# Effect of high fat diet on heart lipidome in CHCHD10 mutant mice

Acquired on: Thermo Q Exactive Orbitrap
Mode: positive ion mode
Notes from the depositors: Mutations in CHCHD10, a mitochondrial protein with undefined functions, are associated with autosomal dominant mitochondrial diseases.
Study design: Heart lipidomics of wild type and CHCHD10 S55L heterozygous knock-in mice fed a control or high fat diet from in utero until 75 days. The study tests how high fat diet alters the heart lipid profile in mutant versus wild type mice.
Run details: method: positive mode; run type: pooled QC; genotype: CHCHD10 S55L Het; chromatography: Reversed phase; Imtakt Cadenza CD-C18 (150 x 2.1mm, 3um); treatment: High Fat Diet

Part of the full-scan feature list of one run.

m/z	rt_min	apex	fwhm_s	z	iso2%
530.2859	5.62	2.3e6	9	1	-
295.2259	5.62	7.8e5	14	1	-
482.3230	5.64	3.9e6	9	1	6
569.3014	5.64	9.9e5	11	1	-
284.3303	5.67	2.1e6	9	1	-
474.3573	5.67	4.7e5	7	1	-
526.4297	5.67	3.7e5	35	-	-
584.3098	5.69	2.4e6	9	1	10
581.3069	5.69	1.1e6	9	-	-
599.3173	5.69	7.6e5	9	1	-
621.3001	5.69	4.3e5	7	-	-
592.3357	5.71	6.7e6	9	1	7
608.3095	5.71	3.2e6	7	1	-
584.3308	5.71	7.1e5	7	1	-
612.3649	5.71	6.4e5	7	1	-
955.5753	5.71	5.2e5	6	1	-
758.0268	5.71	4.6e5	6	-	-
1115.6996	5.71	3.5e5	6	-	-
339.2884	5.74	4.3e6	9	1	3
298.3459	5.74	1.3e6	7	1	-
533.2836	5.74	1.2e6	9	1	-
511.3024	5.74	1.0e6	9	1	-
522.2556	5.74	5.7e5	10	-	-
493.2907	5.74	4.0e5	10	1	-
596.3694	5.76	4.0e6	7	1	8
645.3315	5.76	1.0e6	10	1	-
556.3018	5.76	6.7e5	7	-	-
800.5706	5.76	5.8e5	9	1	-
506.2869	5.76	4.1e5	7	-	-
664.4289	5.76	3.6e5	7	-	-
485.2861	5.79	3.7e6	7	1	4
467.2758	5.79	3.6e6	7	1	4
313.2727	5.79	3.2e6	7	1	-
507.2685	5.79	2.6e6	7	1	-
449.2649	5.79	1.5e6	7	1	-
494.3824	5.79	5.1e5	10	1	-
523.2416	5.79	4.1e5	7	-	-
496.3989	5.79	3.8e5	7	-	-
508.3387	5.81	2.4e6	9	1	7
756.5446	5.81	9.1e5	9	1	-
595.3164	5.81	7.2e5	10	1	-
529.2506	5.81	6.4e5	9	1	-
515.3829	5.81	5.9e5	9	1	-
302.3045	5.83	5.5e6	9	1	-
549.4147	5.83	3.8e5	7	2	-
284.2940	5.86	1.3e6	9	1	-
598.3488	5.86	4.9e5	9	1	-
666.3962	5.86	3.8e5	10	1	-
550.2891	5.88	3.4e6	9	1	6
504.3074	5.88	1.8e6	9	1	-
712.5187	5.88	1.6e6	7	1	10
402.3568	5.88	1.2e6	7	1	-
387.2884	5.88	1.0e6	7	1	-
566.2634	5.88	7.4e5	7	1	-
412.3409	5.91	8.5e5	7	1	-
504.3430	5.91	8.1e5	7	-	-
572.2714	5.91	7.4e5	9	1	-
518.3206	5.93	7.9e6	7	1	-
534.2944	5.93	3.5e6	7	1	7
668.4927	5.93	2.0e6	7	1	7
342.3358	5.93	1.9e6	7	1	-
476.3725	5.93	1.4e6	7	1	-
365.3042	5.93	3.8e5	7	-	-
270.3147	5.96	2.5e6	10	1	-
776.5717	5.96	4.1e5	9	1	-
450.3567	5.98	4.9e6	10	1	4
624.4666	5.98	1.6e6	9	1	-
319.2236	5.98	9.8e5	10	1	-
297.2416	5.98	8.5e5	10	1	-
621.3319	5.98	5.3e5	12	1	-
279.2311	5.98	5.0e5	10	-	-
329.2102	5.98	3.6e5	7	-	-
256.2991	6.00	7.9e5	9	1	-
506.3595	6.00	5.8e5	9	1	-
483.2853	6.00	4.0e5	7	-	-
588.3647	6.00	3.5e5	9	-	-
594.3517	6.03	2.1e6	9	1	37
610.3696	6.03	1.5e6	9	1	28
610.3267	6.03	8.5e5	9	1	-
732.5448	6.03	5.4e5	9	1	-
316.2839	6.03	4.8e5	7	-	-
368.3513	6.05	4.2e6	7	1	-
556.3023	6.05	6.0e5	7	1	-
438.3569	6.05	5.8e5	7	1	-
360.3614	6.05	4.6e5	7	-	-
570.4553	6.05	3.6e5	32	-	-
551.3798	6.08	1.8e6	6	-	-
580.4406	6.08	1.6e6	9	1	-
567.3537	6.08	5.8e5	4	-	-
629.3140	6.08	5.5e5	6	-	-
582.3743	6.08	4.9e5	6	-	-
1065.6824	6.10	2.8e6	7	1	-
688.5187	6.10	8.3e5	9	-	-
753.4462	6.10	7.1e5	6	-	-
1039.6663	6.13	8.8e6	7	1	23
504.3428	6.13	1.5e6	9	-	-
580.3595	6.15	2.6e6	14	1	-
462.2968	6.15	1.8e6	9	-	-
1055.6415	6.15	1.8e6	6	1	18
778.9924	6.15	1.1e6	7	-	-
536.4148	6.15	1.1e6	7	-	-
580.2908	6.15	1.0e6	10	-	-
454.2909	6.15	9.5e5	9	-	-
627.4069	6.15	8.5e5	11	-	-
1029.6246	6.17	5.3e6	7	1	19
478.3275	6.17	3.7e6	10	1	-
765.9848	6.17	2.7e6	6	2	-
939.6978	6.17	1.6e6	9	1	-
1026.6579	6.17	1.0e6	7	-	-
644.4925	6.17	7.4e5	7	-	-
496.0465	6.17	4.2e5	6	-	-
515.3119	6.20	1.8e6	7	2	-
586.3070	6.20	1.3e6	9	-	-
651.4431	6.20	9.6e5	9	-	-
594.3743	6.22	3.2e6	11	1	-
530.3226	6.22	2.7e6	8	1	-
965.7134	6.22	1.9e6	9	1	-
1098.6267	6.22	8.0e5	7	-	-
600.4656	6.25	1.1e6	7	-	-
492.3885	6.25	7.5e5	4	-	-
674.4379	6.25	6.8e5	11	-	-
297.2413	6.25	3.6e5	7	-	-
1046.7110	6.27	4.8e6	7	1	-
1023.7217	6.27	1.1e6	7	-	-
1079.7700	6.29	2.3e6	7	1	-
1056.7819	6.29	1.6e6	8	-	-
346.3323	6.29	1.0e6	8	-	-
550.3497	6.29	9.1e5	7	-	-
566.3472	6.29	8.6e5	11	-	-
620.3902	6.29	6.5e5	7	1	-
652.4171	6.29	4.9e5	4	-	-
1072.7265	6.31	3.8e6	6	1	18
1065.6819	6.31	1.8e6	7	1	-
1049.7384	6.31	1.2e6	7	-	-
1069.7152	6.31	1.1e6	6	1	55
1076.7593	6.31	1.1e6	6	1	-
527.3851	6.31	1.1e6	7	-	-
595.3157	6.31	7.7e5	10	-	-
511.3878	6.31	7.6e5	10	-	-
660.4667	6.31	5.5e5	7	-	-
619.3663	6.31	5.3e5	8	-	-
1088.7006	6.31	4.9e5	4	1	-
1015.7394	6.31	4.7e5	11	-	-
448.3623	6.31	4.2e5	4	-	-
684.5037	6.31	4.0e5	4	-	-
1043.7006	6.34	7.9e6	7	1	20
556.4401	6.34	1.2e6	8	-	-
339.2883	6.34	1.0e6	8	-	-
586.3251	6.34	7.4e5	7	-	-
653.4227	6.34	5.4e5	10	-	-
357.2560	6.34	4.6e5	4	-	-
766.2175	6.34	4.0e5	6	-	-
503.2931	6.34	3.9e5	6	-	-
606.3054	6.34	3.8e5	8	-	-
982.6819	6.36	1.4e6	8	1	-
1004.6640	6.36	1.2e6	10	1	19
420.3311	6.36	6.2e5	79	-	-
286.3096	6.36	5.7e5	10	-	-
450.3571	6.36	5.2e5	14	-	-
485.3037	6.36	4.7e5	8	-	-
355.0692	6.36	4.6e5	7	-	-
1001.6537	6.36	4.2e5	7	-	-
730.5289	6.36	4.0e5	8	-	-
1026.6459	6.36	4.0e5	7	-	-
487.3203	6.36	3.8e5	7	-	-
907.5763	6.39	2.5e6	7	1	-
975.6381	6.39	2.0e6	7	1	-
997.6209	6.39	1.6e6	7	-	-
313.2728	6.39	1.5e6	10	1	-
436.2811	6.39	1.4e6	10	1	-
949.6225	6.39	7.1e5	7	1	-
971.6052	6.39	7.1e5	10	1	-
507.2850	6.39	6.8e5	7	1	-
480.1566	6.39	5.9e5	7	1	-
951.5394	6.39	5.5e5	6	-	-
371.1005	6.39	5.5e5	6	-	-
445.1193	6.39	5.0e5	7	-	-
667.3740	6.39	4.9e5	10	-	-
1019.6024	6.39	4.8e5	7	-	-
598.3854	6.39	4.1e5	17	-	-
523.2595	6.39	3.5e5	7	-	-
476.2738	6.41	7.9e6	8	1	4
492.2477	6.41	1.5e6	8	1	-
929.5579	6.41	1.5e6	7	1	-
621.3317	6.41	1.3e6	10	1	-
414.3568	6.41	1.3e6	8	1	-
608.3903	6.41	6.0e5	11	1	-
355.2405	6.41	4.5e5	7	-	-
558.3173	6.41	4.3e5	7	-	-
542.3210	6.41	3.5e5	14	-	-
496.3980	6.43	4.6e6	10	1	-
498.2556	6.43	1.4e6	8	1	-
472.4001	6.43	1.1e6	7	1	-
512.4150	6.43	1.1e6	8	1	-
372.2891	6.43	4.9e5	7	-	-
309.2416	6.43	4.8e5	18	-	-
514.2297	6.43	4.2e5	7	-	-
392.3127	6.45	5.0e5	10	-	-
686.5031	6.45	4.4e5	7	1	-
643.3136	6.45	3.5e5	10	-	-
666.4323	6.48	3.6e6	8	1	8
564.3648	6.48	3.4e6	8	1	8
638.4377	6.48	1.6e6	8	1	-
622.4063	6.48	1.3e6	10	1	-
940.6357	6.48	1.3e6	7	1	-
688.4141	6.48	7.0e5	7	1	-
962.6178	6.48	5.1e5	7	1	-
408.2863	6.48	4.0e5	10	1	-
509.3333	6.50	8.7e6	8	1	4
538.3491	6.50	5.3e6	8	1	-
540.3650	6.50	4.4e6	8	1	7
478.3883	6.50	1.7e6	10	1	-
469.3405	6.50	1.5e6	8	1	-
995.6770	6.50	1.4e6	7	1	-
531.3145	6.50	1.3e6	7	1	-
346.3323	6.50	1.0e6	8	1	-
562.3470	6.50	8.3e5	7	1	-
440.3724	6.50	7.1e5	10	1	-
933.5912	6.50	6.4e5	7	1	-
395.4098	6.50	4.1e5	21	-	-
486.3450	6.52	4.5e6	8	-	-
973.6950	6.52	3.6e6	7	1	-
525.3076	6.52	2.8e6	8	-	-
988.6322	6.52	2.3e6	7	1	16
336.3251	6.52	1.7e6	10	1	-
468.3885	6.52	1.3e6	8	1	-
571.3560	6.52	9.9e5	8	-	-
1030.6797	6.52	9.7e5	7	1	-
1008.6972	6.52	9.5e5	8	1	20
1001.6522	6.52	8.3e5	7	1	-
498.4145	6.52	6.4e5	8	1	-
1010.6145	6.52	6.3e5	7	-	-
376.3176	6.52	6.0e5	8	1	-
642.4771	6.52	5.8e5	10	1	-
508.3266	6.52	5.1e5	8	-	-
972.6886	6.52	5.1e5	6	-	-
1023.6347	6.52	4.7e5	7	1	-
502.2891	6.55	8.6e6	10	1	5
966.6503	6.55	5.7e6	7	1	19
959.6056	6.55	3.8e6	7	1	17
518.2640	6.55	2.9e6	8	1	9
462.2968	6.55	1.6e6	8	1	-
339.2885	6.55	1.2e6	10	1	-
981.5870	6.55	1.0e6	8	1	-
524.2714	6.55	9.6e5	11	1	-
586.3265	6.55	8.9e5	8	1	-
876.7986	6.57	5.6e5	11	-	-
506.3230	6.57	5.4e5	8	-	-
502.3252	6.59	4.7e6	8	1	-
1080.6330	6.59	2.7e6	7	1	19
1102.6130	6.59	2.5e6	7	1	17
518.2997	6.59	1.6e6	8	1	-
1087.6770	6.59	1.6e6	7	1	-
1109.6601	6.59	1.2e6	8	1	17
618.3596	6.59	7.8e5	8	1	-
600.3489	6.59	5.6e5	8	-	-
806.5678	6.59	5.3e5	10	1	-
648.4217	6.59	4.7e5	8	1	-
1124.5942	6.59	4.5e5	8	1	-
1118.5861	6.59	4.0e5	6	1	-
623.3152	6.62	8.1e6	10	1	7
341.3040	6.62	4.9e6	8	1	3
639.2878	6.62	1.6e6	8	1	17
645.2970	6.62	1.4e6	11	1	-
565.3120	6.62	1.2e6	8	1	-
598.4511	6.62	7.8e5	7	1	-
574.3855	6.62	4.1e5	7	-	-
403.2834	6.62	4.1e5	17	-	-
661.2703	6.62	3.6e5	10	-	-
714.4668	6.64	7.6e6	7	1	11
536.3698	6.64	1.4e6	10	1	-
636.4220	6.64	1.4e6	11	1	-
742.5008	6.64	4.4e5	7	1	-
741.4773	6.64	4.1e5	7	-	-
826.5869	6.64	3.5e5	7	-	-
735.3962	6.66	1.4e6	7	1	15
695.3567	6.66	1.3e6	10	-	-
719.4219	6.66	9.9e5	8	1	-
424.3623	6.66	9.5e5	8	1	-
619.3134	6.66	6.4e5	8	1	-
658.5086	6.66	5.4e5	11	-	-
348.2888	6.66	4.4e5	7	-	-
668.4926	6.66	4.2e5	8	-	-
458.3830	6.66	4.1e5	15	1	-
1148.6191	6.66	3.7e5	6	-	-
312.3615	6.66	3.7e5	10	-	-
675.2594	6.69	8.4e6	8	1	12
659.2853	6.69	7.4e6	8	1	8
697.3597	6.69	5.8e6	8	1	13
526.3128	6.69	5.7e6	10	1	4
724.4081	6.69	5.3e6	8	1	12
681.3411	6.69	3.8e6	10	-	-
696.3789	6.69	2.3e6	8	-	-
710.3925	6.69	1.9e6	8	1	12
700.3122	6.69	1.8e6	8	1	12
768.3723	6.69	1.6e6	8	1	12
597.3321	6.69	1.4e6	12	1	-
548.2945	6.69	1.0e6	10	1	-
824.3873	6.69	1.0e6	8	1	15
792.4091	6.69	6.8e5	10	1	-
680.3459	6.69	5.4e5	8	-	-
878.5802	6.69	5.0e5	7	-	-
581.2404	6.69	5.0e5	8	1	-
678.3301	6.69	4.0e5	7	-	-
1061.5608	6.69	3.6e5	8	1	-
846.3695	6.69	3.5e5	8	-	-
352.3201	6.71	3.3e6	8	1	-
335.2935	6.71	6.1e5	8	1	-
374.3020	6.73	5.4e5	10	1	-
554.4248	6.73	4.3e5	8	1	-
506.3597	6.76	7.1e6	8	1	5
358.3671	6.76	3.0e6	8	1	3
425.2652	6.76	7.2e5	10	1	-
420.3099	6.76	4.6e5	10	1	-
528.3407	6.76	4.6e5	7	1	-
392.2831	6.76	4.1e5	10	1	-
624.4673	6.76	3.7e5	8	1	-
623.3478	6.78	3.1e6	10	1	7
532.3364	6.78	2.7e6	8	1	5
504.3415	6.78	1.2e6	8	1	-
506.3238	6.78	1.1e6	8	1	7
645.3297	6.78	9.2e5	11	1	-
548.3111	6.78	8.5e5	10	1	-
441.2392	6.78	7.8e5	10	1	-
509.3018	6.78	5.5e5	10	1	-
614.4826	6.78	5.2e5	18	1	-
380.3362	6.78	4.3e5	10	1	-
487.3206	6.78	4.2e5	8	-	-
324.2890	6.80	2.0e6	8	1	-
504.4040	6.80	6.6e5	8	1	-
363.3097	6.80	4.1e5	10	-	-
581.3588	6.83	6.1e5	9	1	-
738.5347	6.83	5.1e5	9	1	-
574.3858	6.83	4.6e5	10	-	-
650.4380	6.90	5.4e6	10	1	9
536.3703	6.90	1.9e6	8	1	6
513.3181	6.90	1.1e6	8	1	7
495.3076	6.90	9.8e5	8	1	-
530.3578	6.90	9.3e5	8	1	-
897.5686	6.90	8.3e5	7	1	-
460.2790	6.92	6.2e6	8	1	3
482.2611	6.92	1.6e6	9	1	-
430.3891	6.92	1.5e6	7	1	-
875.5870	6.92	1.4e6	7	1	14
476.2534	6.92	1.1e6	8	1	-
535.2996	6.92	9.3e5	10	1	-
570.4565	6.92	6.7e5	12	1	-
694.5097	6.92	5.9e5	8	1	-
672.4204	6.92	5.9e5	8	1	-
477.2964	6.92	4.3e5	8	1	-
498.2351	6.92	4.1e5	11	1	-
919.5508	6.92	3.9e5	8	1	-
694.4282	6.92	3.5e5	8	1	-
912.1636	6.95	4.1e5	7	1	-
336.3101	6.97	4.6e5	8	-	-
370.3674	7.01	9.9e5	9	1	-
649.3634	7.01	8.7e5	11	1	12
478.3883	7.03	1.3e6	11	1	6
440.3726	7.03	9.9e5	8	1	-
526.4305	7.03	7.8e5	11	1	-
535.3171	7.03	6.1e5	8	1	-
676.4534	7.03	4.4e5	21	-	-
468.3075	7.06	2.2e6	8	1	3
650.4815	7.06	6.3e5	8	1	-
440.3135	7.06	5.8e5	8	1	-
502.2684	7.06	5.6e5	8	1	-
490.2894	7.06	5.1e5	8	1	-
486.2946	7.08	3.8e6	8	1	4
508.2767	7.08	1.1e6	8	1	-
927.6185	7.08	4.3e5	6	1	-
466.3880	7.09	5.1e5	9	1	-
280.2630	7.10	3.7e5	10	-	-
311.2573	7.13	4.2e5	12	1	-
808.5678	7.13	3.7e5	13	1	-
624.3859	7.15	4.4e5	7	1	-
562.3258	7.16	1.4e6	7	1	11
546.3521	7.18	4.9e6	8	1	3
638.4016	7.18	1.5e6	8	1	9
606.4562	7.18	4.3e5	7	1	-
284.3306	7.19	6.7e6	8	1	2
466.3298	7.20	4.6e5	8	1	-
511.3173	7.23	1.2e6	8	1	-
359.2720	7.23	5.2e5	7	1	-
489.3350	7.24	6.9e5	8	1	-
527.2908	7.24	3.9e5	7	1	-
563.2647	7.24	5.8e5	8	1	10
550.3861	7.26	2.0e6	8	1	6
270.3150	7.27	1.0e6	9	1	-
494.3602	7.29	4.4e5	8	1	-
916.6556	7.31	5.7e5	9	1	19
565.3666	7.31	4.6e5	8	-	-
377.2656	7.31	4.1e5	7	1	-
472.3992	7.32	8.0e6	10	1	5
587.3482	7.32	6.3e5	8	1	6
438.3780	7.32	4.9e5	47	1	-
326.3775	7.34	5.4e5	8	1	-
498.4143	7.38	5.9e6	7	1	6
608.3914	7.40	1.5e6	16	1	-
631.3283	7.40	1.1e6	3	-	-
622.4074	7.42	3.2e6	16	1	-
